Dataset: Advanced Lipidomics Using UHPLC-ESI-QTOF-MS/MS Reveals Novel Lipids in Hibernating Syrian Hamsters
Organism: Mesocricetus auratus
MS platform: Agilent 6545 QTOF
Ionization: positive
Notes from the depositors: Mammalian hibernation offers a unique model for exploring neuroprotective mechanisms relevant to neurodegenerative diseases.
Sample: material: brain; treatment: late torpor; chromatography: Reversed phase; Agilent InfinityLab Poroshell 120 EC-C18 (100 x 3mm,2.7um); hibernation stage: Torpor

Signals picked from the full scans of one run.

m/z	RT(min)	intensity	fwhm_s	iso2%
223.116	10.38	2.9e3	105	-
566.550	10.39	8.2e2	18	-
740.556	10.44	1.1e3	13	-
794.569	10.48	2.0e3	14	-
784.630	10.49	9.3e2	14	-
309.227	10.49	8.4e2	116	-
285.229	10.51	3.4e3	110	-
120.091	10.51	1.7e3	104	-
170.998	10.56	7.4e2	56	-
150.113	10.58	1.7e3	119	-
551.503	10.58	9.5e2	13	-
230.956	10.58	9.2e2	48	-
287.208	10.58	8.8e2	105	-
802.676	10.59	4.6e3	11	18
789.618	10.59	1.6e3	12	-
313.274	10.59	1.5e3	12	-
926.597	10.59	1.2e3	11	-
152.107	10.59	8.2e2	103	-
753.549	10.61	5.9e3	12	12
824.657	10.61	1.9e3	12	17
106.966	10.61	1.6e3	64	-
238.093	10.61	8.8e2	114	-
764.600	10.64	1.5e3	11	-
165.055	10.64	1.2e3	29	-
162.112	10.64	8.5e2	107	-
850.673	10.66	1.4e3	12	-
742.618	10.66	1.1e3	14	-
952.611	10.66	7.8e2	11	-
828.691	10.68	3.4e3	12	16
194.118	10.69	5.1e3	111	-
250.144	10.71	8.6e2	83	-
600.532	10.71	7.6e2	15	-
128.954	10.73	5.3e3	56	-
636.603	10.74	3.4e3	13	13
178.125	10.74	1.1e3	23	-
578.550	10.74	1.1e3	13	-
279.093	10.74	8.3e2	105	-
796.523	10.79	1.3e3	11	-
633.580	10.79	1.1e3	14	-
796.582	10.81	3.6e3	16	18
832.652	10.81	2.7e3	16	21
188.968	10.81	1.2e3	61	-
148.097	10.83	4.4e3	105	-
774.541	10.83	2.5e3	13	-
198.993	10.83	1.0e3	96	-
676.527	10.84	2.8e3	13	12
742.571	10.84	1.7e3	15	-
176.139	10.84	9.7e2	87	-
190.941	10.88	2.3e3	50	-
778.640	10.88	9.6e2	19	-
164.924	10.91	9.9e2	61	-
780.568	10.93	4.6e3	17	-
148.954	10.93	9.8e2	50	-
595.530	10.93	8.4e2	19	-
339.289	10.93	8.2e2	22	-
143.125	10.93	7.6e2	108	-
1008.469	10.94	9.2e2	13	-
815.634	10.96	3.3e3	17	-
903.529	10.96	9.7e2	11	-
316.234	10.96	9.6e2	89	-
862.511	10.96	7.6e2	12	-
820.522	10.98	5.2e3	12	-
781.571	10.98	1.3e3	17	-
577.519	10.98	7.9e2	16	-
814.677	10.99	1.5e3	10	-
796.665	10.99	1.4e3	10	-
870.669	10.99	9.5e2	20	-
938.596	10.99	8.0e2	11	-
816.638	11.01	2.0e3	16	-
801.621	11.01	1.6e3	19	-
902.525	11.01	1.5e3	11	-
834.610	11.03	2.4e3	16	-
164.128	11.04	1.5e3	103	-
850.590	11.08	1.3e3	13	-
822.534	11.08	1.0e3	27	-
230.248	11.08	9.6e2	24	-
658.536	11.09	2.2e3	13	-
286.232	11.09	8.0e2	99	-
792.576	11.09	7.5e2	11	-
786.681	11.11	3.1e3	9	-
800.617	11.11	2.9e3	18	-
663.491	11.11	1.7e3	11	-
808.663	11.11	1.3e3	9	-
178.129	11.11	7.4e2	18	-
732.552	11.13	2.8e3	13	-
461.286	11.13	1.7e3	62	-
699.566	11.13	1.5e3	15	-
608.608	11.13	1.2e3	19	-
828.660	11.13	1.1e3	12	-
804.575	11.13	9.0e2	23	-
910.601	11.13	8.8e2	6	-
834.679	11.14	5.4e3	8	14
936.617	11.14	2.7e3	8	-
892.653	11.14	2.5e3	8	-
934.453	11.14	8.4e2	10	-
1018.619	11.14	7.6e2	7	-
750.617	11.14	7.5e2	11	-
678.542	11.14	7.4e2	6	-
828.510	11.16	1.7e3	12	-
788.496	11.16	8.3e2	13	-
419.275	11.16	8.0e2	36	-
805.579	11.19	2.5e3	13	-
355.368	11.19	7.9e2	32	-
824.616	11.21	8.7e2	7	-
876.614	11.23	5.2e3	7	18
610.577	11.23	2.5e3	9	-
841.650	11.23	2.0e3	12	-
892.609	11.23	1.9e3	6	-
912.680	11.23	1.6e3	9	-
852.570	11.23	1.2e3	8	-
879.589	11.23	1.1e3	11	-
898.597	11.23	1.1e3	8	-
131.162	11.23	8.9e2	28	-
914.587	11.23	7.6e2	5	-
816.552	11.24	4.3e3	6	20
592.566	11.24	2.2e3	9	-
838.534	11.24	2.0e3	7	-
395.356	11.24	1.2e3	58	-
456.285	11.24	1.0e3	58	-
792.616	11.24	9.0e2	7	-
357.147	11.24	7.9e2	60	-
852.703	11.24	7.6e2	6	-
838.630	11.26	5.4e3	8	-
443.305	11.26	4.7e3	13	-
852.621	11.26	4.2e3	6	19
429.289	11.26	4.1e3	13	-
437.352	11.26	2.7e3	9	-
769.628	11.26	2.4e3	13	-
388.317	11.26	1.3e3	31	-
828.622	11.26	1.1e3	7	-
758.568	11.26	1.1e3	17	-
819.639	11.26	9.4e2	10	-
371.162	11.26	7.9e2	45	-
689.518	11.26	7.7e2	17	-
606.459	11.26	7.4e2	24	-
409.320	11.28	5.9e3	11	-
423.336	11.28	5.1e3	12	-
457.321	11.28	3.8e3	14	-
896.684	11.28	1.5e3	7	-
667.641	11.28	9.6e2	6	-
558.427	11.28	9.0e2	232	-
727.584	11.28	8.7e2	21	-
743.613	11.28	7.8e2	16	-
684.560	11.28	7.7e2	11	-
1593.249	11.28	7.6e2	4	-
902.629	11.29	4.8e3	7	16
636.592	11.29	2.7e3	7	-
842.605	11.29	2.2e3	7	-
618.579	11.29	2.1e3	6	-
572.452	11.29	1.7e3	85	-
415.274	11.29	1.7e3	12	-
666.638	11.29	1.2e3	13	-
918.623	11.29	1.1e3	7	-
741.599	11.29	9.9e2	24	-
905.606	11.29	9.2e2	8	-
398.232	11.29	7.8e2	69	-
196.181	11.29	7.6e2	113	-
705.561	11.31	2.6e3	9	-
726.534	11.31	1.5e3	22	-
463.316	11.31	1.1e3	45	-
960.469	11.31	1.1e3	7	-
549.488	11.31	1.0e3	12	-
825.699	11.31	9.6e2	4	-
924.612	11.31	8.9e2	6	-
857.502	11.31	8.0e2	8	-
814.517	11.31	7.9e2	8	-
584.526	11.33	1.7e3	10	-
878.525	11.33	1.6e3	7	-
824.696	11.33	1.0e3	5	-
878.583	11.33	9.2e2	5	-
870.518	11.33	8.3e2	6	-
725.676	11.34	2.8e3	7	-
854.525	11.34	2.3e3	9	-
711.660	11.34	2.2e3	8	-
673.515	11.34	1.2e3	5	-
685.621	11.34	7.9e2	7	-
670.535	11.36	5.7e3	7	-
667.668	11.36	4.9e3	6	-
424.363	11.36	3.9e3	423	-
610.515	11.36	2.2e3	7	-
611.607	11.36	1.8e3	6	-
739.692	11.36	1.8e3	6	-
639.636	11.36	1.7e3	4	-
692.666	11.36	1.6e3	6	-
782.569	11.36	1.5e3	10	-
653.653	11.36	1.5e3	5	-
776.480	11.36	1.4e3	7	-
530.529	11.36	1.4e3	7	-
695.702	11.36	1.4e3	6	-
692.516	11.36	1.4e3	6	-
713.674	11.36	1.1e3	7	-
699.659	11.36	8.6e2	6	-
790.514	11.36	7.8e2	4	-
319.284	11.36	7.8e2	14	-
394.352	11.38	3.6e3	452	-
686.531	11.38	2.1e3	7	-
431.392	11.38	1.6e3	418	-
744.554	11.38	1.1e3	10	-
768.534	11.38	1.1e3	5	-
646.492	11.38	1.0e3	6	-
